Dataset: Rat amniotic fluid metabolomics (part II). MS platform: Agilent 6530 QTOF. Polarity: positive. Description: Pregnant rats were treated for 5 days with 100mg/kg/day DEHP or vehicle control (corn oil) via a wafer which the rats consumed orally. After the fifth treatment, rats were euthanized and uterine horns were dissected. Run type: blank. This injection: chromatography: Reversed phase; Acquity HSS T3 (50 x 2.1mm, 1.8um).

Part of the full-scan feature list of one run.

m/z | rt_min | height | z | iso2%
729.238 | 15.78 | 1.1e4 | 1 | 16
275.067 | 15.78 | 9.6e3 | 1 | -
342.102 | 15.78 | 9.3e3 | - | -
367.075 | 15.78 | 8.2e3 | 1 | -
250.577 | 15.78 | 7.9e3 | 2 | -
357.067 | 15.78 | 6.2e3 | 1 | 9
135.530 | 15.78 | 5.2e3 | - | -
176.055 | 15.78 | 4.3e3 | 2 | -
505.162 | 15.78 | 3.8e3 | 1 | -
226.180 | 15.84 | 8.9e3 | - | -
340.248 | 15.84 | 4.3e3 | - | -
266.173 | 15.85 | 2.7e4 | 1 | -
244.191 | 15.85 | 1.3e4 | - | -
97.973 | 15.87 | 4.8e3 | - | -
922.010 | 15.88 | 1.7e4 | 1 | 5
245.115 | 15.88 | 1.0e4 | - | -
143.032 | 15.88 | 6.4e3 | - | -
271.087 | 15.88 | 5.9e3 | 1 | -
223.132 | 15.89 | 5.3e3 | - | -
247.131 | 15.97 | 4.4e3 | - | -
491.189 | 16.00 | 4.4e3 | 1 | -
274.184 | 16.04 | 5.1e3 | - | -
186.988 | 16.06 | 3.7e3 | - | -
121.101 | 16.11 | 7.9e3 | 1 | -
253.145 | 16.11 | 4.0e3 | - | -
246.081 | 16.12 | 1.1e4 | - | -
167.107 | 16.12 | 5.2e3 | - | -
228.197 | 16.16 | 1.9e4 | 1 | -
777.694 | 16.26 | 1.5e4 | 1 | -
142.967 | 16.28 | 6.4e3 | - | -
275.126 | 16.36 | 4.6e3 | 1 | -
273.104 | 16.36 | 4.1e3 | - | -
330.265 | 16.38 | 8.2e3 | 1 | -
246.081 | 16.40 | 5.2e3 | - | -
167.106 | 16.41 | 4.8e3 | - | -
121.100 | 16.42 | 6.4e3 | - | -
429.241 | 16.46 | 1.8e4 | 1 | -
387.181 | 16.48 | 1.3e4 | 1 | 6
418.221 | 16.48 | 3.7e3 | - | -
404.207 | 16.49 | 6.3e3 | 1 | -
425.137 | 16.49 | 5.1e3 | - | -
213.068 | 16.49 | 3.9e3 | 2 | -
355.174 | 16.51 | 6.1e3 | 1 | -
289.177 | 16.53 | 4.5e3 | 1 | -
299.142 | 16.54 | 4.7e3 | 1 | -
224.097 | 16.57 | 1.1e4 | - | -
253.143 | 16.57 | 7.2e3 | - | -
224.096 | 16.58 | 1.3e4 | - | -
271.090 | 16.58 | 7.0e3 | - | -
281.103 | 16.60 | 3.6e3 | 1 | -
342.265 | 16.61 | 9.6e3 | 1 | -
265.142 | 16.62 | 1.1e4 | 1 | -
225.147 | 16.62 | 5.0e3 | 1 | -
194.118 | 16.63 | 5.4e3 | - | -
343.153 | 16.68 | 3.9e3 | 1 | -
340.153 | 16.69 | 4.7e3 | - | -
366.264 | 16.73 | 4.0e3 | - | -
342.265 | 16.78 | 2.1e4 | 1 | -
324.144 | 16.83 | 3.6e3 | - | -
245.152 | 16.91 | 4.1e3 | - | -
342.265 | 16.92 | 1.3e4 | - | -
123.004 | 17.00 | 5.4e3 | - | -
274.274 | 17.04 | 1.7e4 | 1 | -
273.111 | 17.04 | 1.1e4 | 1 | -
186.987 | 17.04 | 4.5e3 | - | -
251.133 | 17.04 | 3.8e3 | - | -
276.199 | 17.09 | 6.3e3 | - | -
342.265 | 17.10 | 9.7e3 | - | -
249.112 | 17.12 | 6.1e3 | - | -
415.154 | 17.24 | 4.7e3 | 1 | -
491.190 | 17.25 | 1.1e4 | - | -
482.190 | 17.26 | 5.6e3 | 1 | 10
585.270 | 17.26 | 4.1e3 | 1 | -
271.168 | 17.29 | 3.7e3 | 1 | -
300.200 | 17.30 | 1.6e4 | 1 | 7
342.265 | 17.30 | 9.8e3 | - | -
311.189 | 17.32 | 1.9e4 | 1 | -
230.248 | 17.32 | 7.2e3 | 1 | -
195.584 | 17.32 | 5.9e3 | - | -
140.990 | 17.36 | 3.6e3 | - | -
195.103 | 17.38 | 9.2e3 | - | -
158.052 | 17.38 | 4.3e3 | 2 | -
283.242 | 17.40 | 4.3e3 | 1 | -
249.148 | 17.44 | 5.5e3 | 1 | -
153.574 | 17.44 | 5.2e3 | 2 | -
290.269 | 17.45 | 1.2e4 | 1 | -
168.984 | 17.49 | 4.3e3 | - | -
172.170 | 17.55 | 1.8e4 | 1 | -
194.147 | 17.56 | 7.1e3 | - | -
353.231 | 17.56 | 3.6e3 | - | -
97.970 | 17.59 | 5.7e3 | - | -
263.129 | 17.59 | 1.5e4 | - | -
360.114 | 17.59 | 7.0e3 | 1 | -
83.086 | 17.59 | 5.3e3 | - | -
319.088 | 17.60 | 7.5e3 | 1 | -
180.560 | 17.60 | 5.9e3 | - | -
140.991 | 17.63 | 3.8e3 | - | -
436.234 | 17.64 | 1.0e4 | 1 | 6
237.595 | 17.64 | 4.5e3 | - | -
458.217 | 17.64 | 1.1e4 | 1 | 7
